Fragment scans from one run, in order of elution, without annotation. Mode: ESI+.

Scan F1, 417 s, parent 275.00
    168.039 (31)
    171.979 (31)
    198.963 (100)

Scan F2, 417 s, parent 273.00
    164.873 (100)
    168.863 (76)
    185.056 (53)

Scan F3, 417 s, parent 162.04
    70.064 (15)
    72.932 (6)
    73.027 (100)
    89.037 (12)
    91.056 (25)
    98.958 (5)
    116.047 (44)
    116.069 (27)
    118.065 (14)
    144.045 (27)
    144.067 (4)

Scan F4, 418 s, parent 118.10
    55.936 (22)
    56.940 (7)
    58.065 (91)
    59.072 (30)
    59.931 (8)
    65.038 (4)
    71.929 (30)
    72.937 (100)
    89.939 (18)
    91.054 (16)

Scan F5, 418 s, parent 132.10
    55.934 (22)
    56.932 (4)
    61.927 (4)
    62.927 (30)
    71.929 (42)
    72.927 (13)
    72.938 (38)
    73.936 (33)
    89.939 (20)
    90.903 (100)
    90.942 (36)
    103.951 (13)
    113.957 (14)

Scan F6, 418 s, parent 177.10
    55.934 (19)
    58.063 (17)
    72.935 (37)
    77.036 (21)
    89.937 (14)
    90.899 (17)
    91.052 (21)
    93.033 (14)
    96.959 (21)
    115.064 (15)
    117.940 (24)
    121.030 (20)
    128.941 (16)
    132.080 (17)
    142.064 (26)
    146.062 (13)
    149.023 (40)
    160.074 (100)

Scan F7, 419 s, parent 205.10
    121.028 (22)
    130.921 (69)
    130.928 (69)
    149.023 (100)

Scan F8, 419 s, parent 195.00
    108.048 (28)
    131.068 (42)
    135.049 (32)
    136.039 (21)
    137.055 (11)
    149.072 (100)
    163.071 (23)

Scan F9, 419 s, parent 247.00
    205.863 (13)
    232.093 (14)
    232.111 (100)

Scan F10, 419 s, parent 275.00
    188.913 (64)
    190.002 (86)
    256.841 (100)

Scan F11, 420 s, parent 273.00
    273.169 (100)
    273.211 (9)

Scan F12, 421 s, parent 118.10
    55.933 (25)
    56.941 (5)
    57.939 (5)
    58.064 (100)
    59.073 (27)
    59.932 (2)
    65.038 (5)
    71.928 (27)
    72.080 (2)
    72.937 (83)
    76.930 (7)
    89.939 (15)
    91.055 (8)

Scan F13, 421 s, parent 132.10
    55.934 (29)
    56.931 (3)
    62.929 (12)
    62.981 (3)
    71.929 (5)
    71.935 (5)
    72.936 (59)
    73.938 (36)
    89.938 (27)
    90.902 (100)
    90.938 (7)
    90.948 (4)
    103.949 (6)
    103.958 (4)
    113.963 (4)

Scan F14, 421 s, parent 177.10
    55.935 (22)
    65.039 (13)
    72.937 (45)
    89.947 (18)
    90.904 (12)
    91.050 (18)
    93.037 (15)
    94.898 (35)
    96.959 (18)
    107.902 (3)
    117.934 (41)
    121.026 (3)
    121.038 (7)
    131.069 (14)
    135.923 (18)
    149.024 (100)
    149.080 (4)
    160.074 (8)

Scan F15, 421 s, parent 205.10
    81.071 (10)
    130.061 (62)
    130.927 (100)

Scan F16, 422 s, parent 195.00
    77.041 (39)
    108.052 (47)
    131.067 (38)
    135.041 (78)
    136.046 (59)
    149.083 (55)
    163.082 (100)

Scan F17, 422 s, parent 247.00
    98.972 (30)
    172.868 (100)

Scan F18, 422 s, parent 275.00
    168.023 (100)

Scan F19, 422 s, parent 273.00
    127.030 (100)
    197.029 (31)

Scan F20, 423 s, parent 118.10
    55.934 (33)
    56.942 (8)
    58.065 (99)
    59.072 (29)
    59.927 (8)
    61.930 (2)
    71.929 (24)
    72.937 (100)
    76.929 (7)
    76.935 (3)
    89.938 (26)
    91.052 (8)

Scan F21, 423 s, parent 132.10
    55.934 (22)
    56.937 (11)
    62.925 (3)
    62.931 (14)
    62.979 (3)
    71.930 (42)
    72.938 (49)
    73.936 (24)
    89.939 (9)
    90.902 (100)
    90.937 (26)
    103.955 (6)

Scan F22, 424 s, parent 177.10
    55.935 (24)
    57.934 (13)
    58.066 (11)
    65.038 (20)
    71.928 (6)
    72.938 (35)
    94.899 (24)
    96.961 (14)
    117.934 (8)
    118.094 (11)
    121.026 (8)
    121.034 (6)
    130.927 (12)
    135.926 (33)
    149.025 (100)
    158.952 (4)

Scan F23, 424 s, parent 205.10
    79.056 (49)
    96.961 (13)
    130.931 (16)
    148.940 (67)
    149.020 (100)
    158.928 (69)

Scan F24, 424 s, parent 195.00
    107.045 (15)
    108.052 (44)
    135.042 (17)
    136.047 (25)
    163.070 (100)

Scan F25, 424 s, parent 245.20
    185.893 (100)

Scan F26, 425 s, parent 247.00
    246.859 (47)
    246.941 (8)
    247.046 (16)
    247.079 (40)
    247.093 (100)
    247.115 (71)
    247.140 (24)
    247.201 (32)

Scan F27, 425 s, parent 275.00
    228.870 (100)

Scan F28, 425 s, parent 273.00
    273.081 (2)
    273.103 (9)
    273.167 (100)

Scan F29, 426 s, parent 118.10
    55.934 (20)
    58.065 (78)
    59.073 (25)
    59.929 (2)
    65.043 (2)
    71.929 (21)
    72.937 (100)
    76.935 (3)
    89.939 (10)
    91.055 (10)

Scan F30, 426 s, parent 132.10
    55.933 (6)
    56.933 (7)
    62.928 (10)
    62.978 (3)
    71.929 (21)
    72.936 (80)
    73.939 (32)
    89.942 (31)
    90.903 (100)
    90.942 (8)
    113.951 (3)
    113.960 (4)

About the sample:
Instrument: ABI Sciex 5600 TripleTOF
Run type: standard
This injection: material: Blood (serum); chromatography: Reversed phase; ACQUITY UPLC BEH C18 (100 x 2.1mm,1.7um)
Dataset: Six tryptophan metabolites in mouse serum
